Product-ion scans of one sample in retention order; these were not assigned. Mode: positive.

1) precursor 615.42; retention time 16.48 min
# M/Z Abundance
1 57.0705 39
2 59.0499 23
3 59.0610 33
4 69.0705 21
5 71.0861 29
6 89.0600 146
7 92.0470 35
8 95.0853 24
9 97.1012 32
10 99.8954 23
11 133.0861 26
12 145.1214 38
13 175.9099 25
14 317.1769 21
15 379.2014 30
16 485.3065 23
17 613.3380 57
18 613.4241 999

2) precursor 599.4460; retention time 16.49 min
# M/Z Abundance
1 92.0464 14
2 597.4315 109
3 599.4464 999

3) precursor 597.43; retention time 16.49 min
# M/Z Abundance
1 308.2081 15
2 308.7106 12
3 435.3767 16
4 597.4307 999

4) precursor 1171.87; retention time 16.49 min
# M/Z Abundance
1 379.3914 49
2 515.4112 24
3 595.4305 38
4 595.9327 26
5 596.4380 69
6 596.9420 33
7 597.4309 999
8 598.4343 147
9 599.4457 135

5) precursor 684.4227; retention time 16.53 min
# M/Z Abundance
1 597.4308 130
2 598.4341 103
3 599.4463 999
4 600.4498 375
5 601.4518 32

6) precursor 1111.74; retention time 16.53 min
# M/Z Abundance
1 537.3009 999
2 538.3040 135
3 597.4310 788
4 598.4344 239
5 599.4459 190

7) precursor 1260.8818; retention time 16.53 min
# M/Z Abundance
1 597.4313 87
2 598.4352 115
3 599.4464 999
4 600.4498 428
5 601.4530 79

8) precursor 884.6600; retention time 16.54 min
# M/Z Abundance
1 307.2014 77
2 308.2090 144
3 308.7107 50
4 327.7149 40
5 328.7227 91
6 329.2231 40
7 433.3767 40
8 434.3847 33
9 513.3967 50
10 513.8981 51
11 514.4042 292
12 514.9063 191
13 515.4109 325
14 515.9133 186
15 516.4150 72
16 577.4205 54
17 577.9216 44
18 578.4277 145
19 578.9293 104
20 579.4331 35
21 594.4233 121
22 594.9249 121
23 595.4303 683
24 595.9324 557
25 596.4370 999
26 596.9394 690
27 597.4398 310
28 597.9404 70

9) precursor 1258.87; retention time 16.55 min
# M/Z Abundance
1 597.4310 999
2 598.4344 325
3 599.4458 599
4 600.4496 93

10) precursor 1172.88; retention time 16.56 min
# M/Z Abundance
1 597.4309 999
2 598.4343 191
3 599.4453 197

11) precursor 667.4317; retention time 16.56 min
# M/Z Abundance
1 597.4310 204
2 598.4348 154
3 599.4461 999
4 600.4496 376
5 601.4528 27
6 621.4279 96
7 622.4319 32

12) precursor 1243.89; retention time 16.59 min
# M/Z Abundance
1 104.9923 29
2 165.0131 28
3 225.0334 40
4 597.4314 398
5 598.4351 226
6 599.4462 999
7 600.4498 337
8 601.4519 36
9 621.4285 193
10 622.4319 68

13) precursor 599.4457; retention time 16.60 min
# M/Z Abundance
1 597.4310 509
2 599.4457 999

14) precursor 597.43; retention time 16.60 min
# M/Z Abundance
1 435.3807 18
2 597.4311 999

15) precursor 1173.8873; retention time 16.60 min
# M/Z Abundance
1 597.4313 999
2 598.4347 357
3 599.4453 301
4 600.4499 62

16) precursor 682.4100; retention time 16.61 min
# M/Z Abundance
1 597.4312 999
2 598.4344 391
3 599.4459 403

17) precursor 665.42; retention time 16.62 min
# M/Z Abundance
1 73.0289 23
2 104.9923 53
3 135.0023 34
4 165.0128 64
5 225.0336 44
6 229.1427 23
7 313.2719 28
8 467.3701 23
9 597.4312 999
10 598.4348 387
11 599.4462 403
12 621.4281 36

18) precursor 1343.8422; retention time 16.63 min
# M/Z Abundance
1 597.4312 999
2 598.4346 359
3 599.4457 487
4 600.4495 113

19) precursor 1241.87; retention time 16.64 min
# M/Z Abundance
1 104.9922 49
2 135.0024 38
3 165.0128 63
4 225.0335 91
5 597.4308 999
6 598.4343 356
7 599.4454 445
8 600.4495 89
9 619.4122 27
10 621.4283 87

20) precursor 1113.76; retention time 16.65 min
# M/Z Abundance
1 537.3014 999
2 538.3038 326
3 539.3027 41
4 597.4314 375
5 598.4349 220
6 599.4456 356
7 600.4500 105

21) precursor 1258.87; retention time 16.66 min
# M/Z Abundance
1 597.4312 999
2 598.4346 368
3 599.4456 382
4 600.4496 77

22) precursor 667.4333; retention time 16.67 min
# M/Z Abundance
1 104.9923 29
2 165.0126 23
3 597.4312 352
4 598.4345 263
5 599.4459 999
6 600.4497 363
7 601.4497 24
8 621.4286 88
9 622.4329 32

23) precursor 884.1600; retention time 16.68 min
# M/Z Abundance
1 283.2619 46
2 307.2013 124
3 307.7030 54
4 308.2085 90
5 316.2068 46
6 327.7143 76
7 328.7222 47
8 432.3711 37
9 432.8725 35
10 513.3975 190
11 513.8987 170
12 514.4039 364
13 514.9067 235
14 515.4105 183
15 515.9131 80
16 516.4155 35
17 577.4194 74
18 577.9218 37
19 578.4254 85
20 578.9304 40
21 594.4232 397
22 594.9250 428
23 595.4299 999
24 595.9321 722
25 596.4362 676
26 596.9393 350
27 597.4341 336
28 599.4459 57

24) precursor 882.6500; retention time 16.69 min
# M/Z Abundance
1 307.2012 859
2 307.7029 267
3 308.2073 259
4 316.2069 227
5 316.7107 79
6 317.2147 114
7 327.7148 394
8 328.2161 173
9 328.7216 202
10 432.3707 279
11 432.8700 160
12 433.3775 163
13 433.8805 86
14 513.3967 725
15 513.8982 463
16 514.4036 912
17 514.9055 448
18 515.4087 130
19 577.4202 100
20 577.9214 76
21 594.4230 720
22 594.9244 509
23 595.4294 999
24 595.9312 518
25 596.4369 284
26 596.9402 79
27 597.4318 120
28 599.4512 125

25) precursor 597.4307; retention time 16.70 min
# M/Z Abundance
1 435.3800 16
2 597.4310 999

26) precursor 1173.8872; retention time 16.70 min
# M/Z Abundance
1 597.4310 999
2 598.4344 372
3 599.4448 277
4 600.4485 55

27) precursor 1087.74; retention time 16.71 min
# M/Z Abundance
1 513.3013 256
2 514.3042 39
3 597.4311 999
4 598.4346 318
5 599.4455 137

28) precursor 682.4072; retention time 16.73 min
# M/Z Abundance
1 513.3009 112
2 514.3055 21
3 597.4310 999
4 598.4344 397
5 599.4458 354

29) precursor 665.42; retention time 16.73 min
# M/Z Abundance
1 73.0288 27
2 104.9923 57
3 135.0023 33
4 165.0128 54
5 225.0338 41
6 313.2717 20
7 513.3015 77
8 597.4309 999
9 598.4344 388
10 599.4457 383
11 621.4275 34

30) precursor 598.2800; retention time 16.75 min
# M/Z Abundance
1 92.0470 536
2 435.3806 999
3 513.2996 320

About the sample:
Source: Nostoc punctiforme
MS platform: Q Exactive
Preparation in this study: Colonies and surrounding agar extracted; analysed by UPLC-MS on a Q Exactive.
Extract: colony and surrounding agar
Genotype: pks2 knockout
Strain: ATCC 29133 (PCC 73102)
Project: Nostoc punctiforme ATCC 29133
Repository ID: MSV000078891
